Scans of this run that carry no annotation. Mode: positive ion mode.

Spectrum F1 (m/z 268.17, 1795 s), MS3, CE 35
# mass/charge,Relative
212.027,999
252.184,50

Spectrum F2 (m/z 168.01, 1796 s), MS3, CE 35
# mass/charge,Relative
95.859,26
99.021,24
109.986,999
122.056,23
123.892,69
125.879,711
126.974,192
138.019,359
149.883,841

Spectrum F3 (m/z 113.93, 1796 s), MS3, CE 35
# mass/charge,Relative
95.942,999

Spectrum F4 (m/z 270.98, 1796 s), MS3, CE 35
# mass/charge,Relative
84.925,46
109.016,66
125.157,112
126.891,140
144.978,55
164.885,40
168.978,72
175.020,43
183.177,264
184.919,28
210.715,40
213.151,43
217.176,118
223.188,257
224.931,332
229.233,127
235.100,184
243.074,104
253.117,999

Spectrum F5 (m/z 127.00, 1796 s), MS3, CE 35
# mass/charge,Relative
108.848,999

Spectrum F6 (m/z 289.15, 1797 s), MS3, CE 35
# mass/charge,Relative
110.961,79
135.346,142
137.200,360
146.881,89
162.996,156
167.215,100
187.067,68
198.753,235
200.992,247
210.819,91
217.209,107
223.031,337
225.169,168
230.958,130
241.160,183
242.894,312
253.194,407
259.058,211
261.094,695
271.067,999
280.189,217
287.303,101

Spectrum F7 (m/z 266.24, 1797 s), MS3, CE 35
# mass/charge,Relative
105.034,111
122.074,43
134.057,281
146.161,21
163.887,22
176.024,27
188.031,45
200.177,35
202.170,22
230.019,32
248.185,999

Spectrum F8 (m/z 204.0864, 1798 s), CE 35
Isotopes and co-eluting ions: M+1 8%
# mass/charge,Relative
95.930,151
96.893,21
110.056,21
113.962,589
126.012,194
126.911,29
138.000,220
143.916,113
144.908,28
150.029,91
155.999,212
167.929,999
186.079,363

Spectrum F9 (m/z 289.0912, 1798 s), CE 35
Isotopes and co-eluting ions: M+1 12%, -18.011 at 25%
# mass/charge,Relative
108.935,42
127.008,411
144.944,113
162.920,79
168.972,39
171.184,41
181.036,69
193.233,52
198.832,54
200.023,83
207.230,44
208.058,92
211.068,54
223.155,44
235.096,91
240.912,39
243.284,43
246.991,49
253.154,398
260.971,42
271.139,999
280.018,294

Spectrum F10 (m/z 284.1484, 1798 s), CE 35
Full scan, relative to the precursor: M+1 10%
# mass/charge,Relative
266.251,999

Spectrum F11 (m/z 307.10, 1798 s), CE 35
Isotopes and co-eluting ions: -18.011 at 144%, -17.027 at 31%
# mass/charge,Relative
145.019,225
162.880,21
181.046,57
192.979,25
203.061,23
207.940,41
216.831,34
233.103,23
241.046,73
242.986,43
247.283,51
253.182,65
258.729,33
261.073,129
271.149,204
277.135,27
278.865,41
288.982,999
290.106,45
298.089,37

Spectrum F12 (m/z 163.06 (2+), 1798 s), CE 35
# mass/charge,Relative
84.942,73
90.767,22
96.804,36
107.061,90
114.928,97
116.996,494
126.956,151
134.981,42
144.330,68
144.962,999

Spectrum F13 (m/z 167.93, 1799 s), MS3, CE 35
# mass/charge,Relative
97.919,25
109.992,999
122.066,74
123.862,42
125.917,658
126.996,102
138.047,164
149.943,298

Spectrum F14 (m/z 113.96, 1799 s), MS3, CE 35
# mass/charge,Relative
72.047,29
95.932,999

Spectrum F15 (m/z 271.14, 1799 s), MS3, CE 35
# mass/charge,Relative
127.039,267
160.870,35
176.940,54
178.746,100
181.246,166
185.107,51
187.222,43
192.997,62
195.328,176
211.257,58
223.117,333
225.127,195
234.960,718
243.102,184
253.139,999

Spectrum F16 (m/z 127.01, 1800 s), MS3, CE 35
# mass/charge,Relative
68.846,999
71.005,973
98.978,310
108.775,635

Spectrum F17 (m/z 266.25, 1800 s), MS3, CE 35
# mass/charge,Relative
105.031,116
122.080,25
133.979,284
146.058,44
164.082,38
176.156,44
188.041,25
200.083,29
202.156,32
206.086,23
230.228,35
248.193,999

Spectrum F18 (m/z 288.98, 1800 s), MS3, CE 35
# mass/charge,Relative
130.982,159
163.156,74
193.291,170
215.027,343
223.273,264
228.888,86
246.931,193
253.372,263
261.047,137
270.949,999

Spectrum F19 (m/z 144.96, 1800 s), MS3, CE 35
# mass/charge,Relative
84.798,175
99.103,418
115.276,195
127.036,999

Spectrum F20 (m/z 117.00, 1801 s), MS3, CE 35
# mass/charge,Relative
68.925,544
71.051,136
72.812,177
99.097,999

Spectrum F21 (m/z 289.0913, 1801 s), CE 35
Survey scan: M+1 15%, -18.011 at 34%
# mass/charge,Relative
109.039,72
126.995,719
144.886,158
155.079,57
162.953,128
165.974,52
169.044,60
192.964,92
199.029,150
201.094,97
208.039,229
210.945,91
223.018,214
225.129,67
234.836,59
240.924,92
243.075,98
246.752,59
253.126,268
258.992,55
271.082,999
280.163,370

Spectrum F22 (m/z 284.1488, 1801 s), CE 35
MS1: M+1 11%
# mass/charge,Relative
266.144,999

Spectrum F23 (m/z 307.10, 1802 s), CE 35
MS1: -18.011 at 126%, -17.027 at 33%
# mass/charge,Relative
127.003,46
145.023,314
168.986,26
175.007,25
180.866,87
211.045,66
217.031,49
218.979,52
224.871,47
229.072,57
240.966,63
243.268,68
247.113,93
253.063,91
254.009,33
259.084,24
261.066,209
263.093,26
270.742,160
279.165,72
288.922,999
289.974,89

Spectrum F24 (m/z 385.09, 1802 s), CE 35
# mass/charge,Relative
223.211,24
237.901,27
258.931,123
265.000,61
277.008,437
294.945,721
306.978,56
324.978,724
337.208,62
344.300,27
349.042,463
367.131,999

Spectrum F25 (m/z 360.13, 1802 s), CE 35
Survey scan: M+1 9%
# mass/charge,Relative
135.929,57
147.163,41
165.133,33
182.108,186
218.174,39
288.339,25
296.339,32
311.194,22
314.125,968
316.307,21
324.920,353
327.775,23
342.121,999

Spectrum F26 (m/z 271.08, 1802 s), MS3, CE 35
# mass/charge,Relative
111.062,98
116.807,286
127.272,849
132.816,143
147.014,132
153.173,272
165.082,232
167.070,172
169.061,104
170.679,190
180.959,483
191.139,87
192.750,280
200.954,108
203.244,271
205.230,116
216.979,245
225.389,108
241.379,136
243.336,126
247.633,222
252.975,999

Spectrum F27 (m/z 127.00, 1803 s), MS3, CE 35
# mass/charge,Relative
80.737,654
99.010,999

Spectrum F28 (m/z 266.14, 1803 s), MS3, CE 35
# mass/charge,Relative
104.939,89
121.891,23
134.024,286
146.008,32
164.018,40
188.060,27
200.140,21
202.201,21
230.184,39
248.180,999

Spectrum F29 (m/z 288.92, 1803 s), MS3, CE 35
# mass/charge,Relative
145.140,300
168.982,175
199.163,117
200.809,133
210.935,116
215.295,248
224.978,134
229.987,251
240.910,98
243.181,98
261.095,438
271.215,999
271.987,132

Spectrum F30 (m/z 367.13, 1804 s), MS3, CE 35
# mass/charge,Relative
199.253,45
258.901,48
265.375,26
289.318,62
306.959,97
318.922,80
331.090,170
337.079,147
348.976,999

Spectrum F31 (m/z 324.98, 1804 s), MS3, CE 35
# mass/charge,Relative
234.799,124
265.104,436
307.042,999

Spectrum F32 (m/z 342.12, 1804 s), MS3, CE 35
# mass/charge,Relative
133.969,29
135.982,166
162.101,41
163.119,20
179.905,70
208.120,317
234.204,20
242.097,64
243.996,89
252.250,27
260.119,122
270.164,434
273.376,20
278.231,195
288.242,50
296.077,470
306.295,35
311.886,31
314.190,999
324.244,274

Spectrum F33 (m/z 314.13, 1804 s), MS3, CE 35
# mass/charge,Relative
121.046,103
123.981,53
136.027,142
142.056,42
159.934,46
171.263,30
177.971,999
214.918,25
217.402,29
233.197,53
278.049,40
296.227,858
297.130,28

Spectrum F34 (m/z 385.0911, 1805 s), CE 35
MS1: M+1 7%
# mass/charge,Relative
211.023,26
223.056,27
246.911,32
259.074,100
264.922,53
276.879,410
294.974,999
307.091,55
319.736,24
325.070,666
331.029,46
337.276,22
348.179,23
349.105,380
361.743,24
366.413,120
367.048,893

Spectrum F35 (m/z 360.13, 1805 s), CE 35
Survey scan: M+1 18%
# mass/charge,Relative
136.075,43
165.156,25
181.930,156
198.051,25
203.875,24
288.122,27
289.207,71
314.207,865
324.293,67
325.082,307
342.028,999
342.718,32

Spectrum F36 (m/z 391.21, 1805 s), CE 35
# mass/charge,Relative
148.983,126
166.867,31
229.174,30
278.962,61
300.143,27
307.276,53
355.257,949
373.163,999
381.679,21

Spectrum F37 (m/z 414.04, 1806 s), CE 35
# mass/charge,Relative
213.135,20
234.161,21
236.156,85
251.205,71
252.148,26
268.740,50
294.062,126
324.002,999
351.959,27
367.998,35
370.387,49
372.201,96
380.437,52
386.169,41
396.328,128
405.296,45

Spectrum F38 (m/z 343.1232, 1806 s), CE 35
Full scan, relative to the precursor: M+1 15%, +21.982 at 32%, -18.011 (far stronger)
# mass/charge,Relative
162.958,68
180.941,120
199.041,169
217.007,96
229.035,118
241.125,83
246.984,79
253.056,216
258.889,279
261.951,68
271.076,156
277.115,131
281.226,78
289.161,570
290.118,89
297.012,128
307.049,726
324.355,136
325.162,999
326.003,495
333.911,394
337.076,123

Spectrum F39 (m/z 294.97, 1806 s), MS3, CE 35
# mass/charge,Relative
235.076,66
265.218,29
277.085,999

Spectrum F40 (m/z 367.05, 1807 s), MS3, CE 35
# mass/charge,Relative
222.742,25
246.893,187
276.977,311
283.383,48
306.999,283
313.083,67
319.261,293
323.710,96
331.138,65
336.915,392
348.916,999
349.527,193

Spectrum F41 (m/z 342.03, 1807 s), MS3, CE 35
# mass/charge,Relative
126.971,76
134.061,72
136.053,198
147.315,58
150.152,41
162.214,97
182.031,35
194.018,137
198.108,35
208.069,361
220.114,39
232.412,27
260.184,88
270.202,84
275.906,62
277.956,98
288.209,74
296.166,335
298.330,125
306.280,53
314.145,999
324.441,97

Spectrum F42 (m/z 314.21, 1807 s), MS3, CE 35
# mass/charge,Relative
120.954,161
123.888,121
141.997,63
177.979,999
267.997,54
296.100,518
297.335,79

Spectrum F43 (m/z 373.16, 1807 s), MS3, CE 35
# mass/charge,Relative
229.177,74
307.260,76
355.190,999

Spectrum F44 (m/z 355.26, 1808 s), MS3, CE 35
# mass/charge,Relative
307.191,999
337.171,98

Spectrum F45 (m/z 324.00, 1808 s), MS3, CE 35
# mass/charge,Relative
115.500,41
135.908,51
185.793,40
198.100,66
203.810,120
227.889,56
233.996,557
240.064,81
257.930,29
287.914,999
305.975,207

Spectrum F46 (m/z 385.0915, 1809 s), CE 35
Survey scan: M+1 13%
# mass/charge,Relative
228.251,26
259.030,109
264.890,35
276.893,410
295.018,858
306.896,101
324.972,597
330.859,42
337.047,28
340.203,23
349.046,478
367.068,999

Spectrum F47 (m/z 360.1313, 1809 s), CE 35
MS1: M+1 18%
# mass/charge,Relative
136.020,55
164.993,68
182.062,195
288.983,21
296.102,32
314.193,934
324.937,362
332.324,37
342.028,999
342.915,23

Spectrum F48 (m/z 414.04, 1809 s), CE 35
# mass/charge,Relative
233.243,21
233.889,63
236.216,33
251.214,30
293.965,35
323.998,999
332.146,26
339.370,29
353.291,43
354.181,23
369.107,24
370.446,22
372.799,91
378.271,37
395.831,425
397.284,42

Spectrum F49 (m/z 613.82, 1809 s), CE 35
# mass/charge,Relative
230.125,63
313.120,96
345.981,55
385.284,59
386.311,114
412.951,173
433.253,261
434.460,302
435.151,102
451.104,124
451.969,93
491.489,82
493.276,196
494.354,133
529.102,109
551.470,62
569.095,75
577.422,236
587.223,84
593.823,118
595.243,999
596.372,556

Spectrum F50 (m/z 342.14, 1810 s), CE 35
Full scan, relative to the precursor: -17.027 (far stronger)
# mass/charge,Relative
126.935,24
145.038,51
180.076,75
216.155,47
232.103,38
238.107,48
245.233,25
247.032,28
262.319,36
271.010,62
276.045,45
280.271,26
282.698,50
284.127,32
288.071,48
288.882,712
306.249,64
307.148,213
315.252,34
324.365,626
325.148,999
333.148,169

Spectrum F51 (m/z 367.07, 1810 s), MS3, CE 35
# mass/charge,Relative
193.018,28
222.193,38
259.054,76
276.978,138
289.201,32
297.292,36
300.400,54
307.113,38
312.924,97
319.413,128
331.053,60
336.234,25
337.188,99
349.081,999
350.319,33

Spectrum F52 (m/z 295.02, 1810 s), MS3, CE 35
# mass/charge,Relative
234.147,82
258.840,134
277.022,999

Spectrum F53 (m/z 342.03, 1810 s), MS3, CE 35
# mass/charge,Relative
118.105,103
130.028,54
135.992,59
161.930,309
162.828,134
164.772,250
199.037,89
200.015,94
208.126,658
222.154,225
241.999,344
244.111,190
259.873,400
270.136,708
278.221,54
288.515,134
293.922,103
296.230,628
306.274,37
311.662,155
314.065,999
324.415,221

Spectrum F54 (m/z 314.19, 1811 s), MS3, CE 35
# mass/charge,Relative
95.872,40
124.060,43
136.030,110
142.012,47
159.986,42
177.981,999
251.102,47
269.367,36
278.118,22
286.096,37
296.110,877
297.167,101

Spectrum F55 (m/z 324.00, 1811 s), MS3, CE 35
# mass/charge,Relative
85.262,43
233.984,359
239.907,40
251.644,73
258.154,363
270.128,151
288.061,999
306.002,60

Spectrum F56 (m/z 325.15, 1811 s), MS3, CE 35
# mass/charge,Relative
144.730,121
162.956,367
223.319,48
233.779,64
235.250,34
240.670,39
252.624,85
271.151,382
281.283,88
288.234,325
288.978,999

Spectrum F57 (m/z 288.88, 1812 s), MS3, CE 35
# mass/charge,Relative
111.111,999

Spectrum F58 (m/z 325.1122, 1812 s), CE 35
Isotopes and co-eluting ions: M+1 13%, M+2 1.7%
# mass/charge,Relative
144.823,25
145.938,30
162.865,46
187.043,23
194.096,24
204.115,26
211.000,69
213.076,26
224.026,21
227.842,24
236.130,36
248.195,22
254.006,84
259.133,34
259.826,77
268.146,80
269.213,308
270.182,66
272.114,177
289.887,999
308.182,193

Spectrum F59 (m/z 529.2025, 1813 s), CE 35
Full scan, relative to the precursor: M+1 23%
# mass/charge,Relative
188.137,24
229.183,69
349.090,114
367.289,94
493.280,96
500.332,27
504.931,28
511.216,999

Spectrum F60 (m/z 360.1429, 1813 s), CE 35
# mass/charge,Relative
162.838,29
165.090,81
182.063,190
240.268,22
296.215,62
306.861,34
314.221,814
315.263,30
325.120,598
332.265,59
341.045,26
342.071,999

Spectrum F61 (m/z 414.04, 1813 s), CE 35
# mass/charge,Relative
233.930,23
236.280,96
254.054,65
277.805,68
294.018,77
324.045,999
326.858,65
372.384,29
395.687,57
396.294,156
404.703,302

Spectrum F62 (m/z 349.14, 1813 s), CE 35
# mass/charge,Relative
145.105,31
217.093,234
331.179,999
339.764,28

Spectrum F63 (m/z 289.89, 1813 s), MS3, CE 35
# mass/charge,Relative
133.844,277
135.970,131
147.937,141
174.159,494
229.902,182
239.304,530
253.994,296
272.050,999

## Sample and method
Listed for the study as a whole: food metagenome, blank sample
Acquired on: LTQ-FT (Thermo Fisher Scientific)
Sample: organism: food metagenome; food: Honey
Title: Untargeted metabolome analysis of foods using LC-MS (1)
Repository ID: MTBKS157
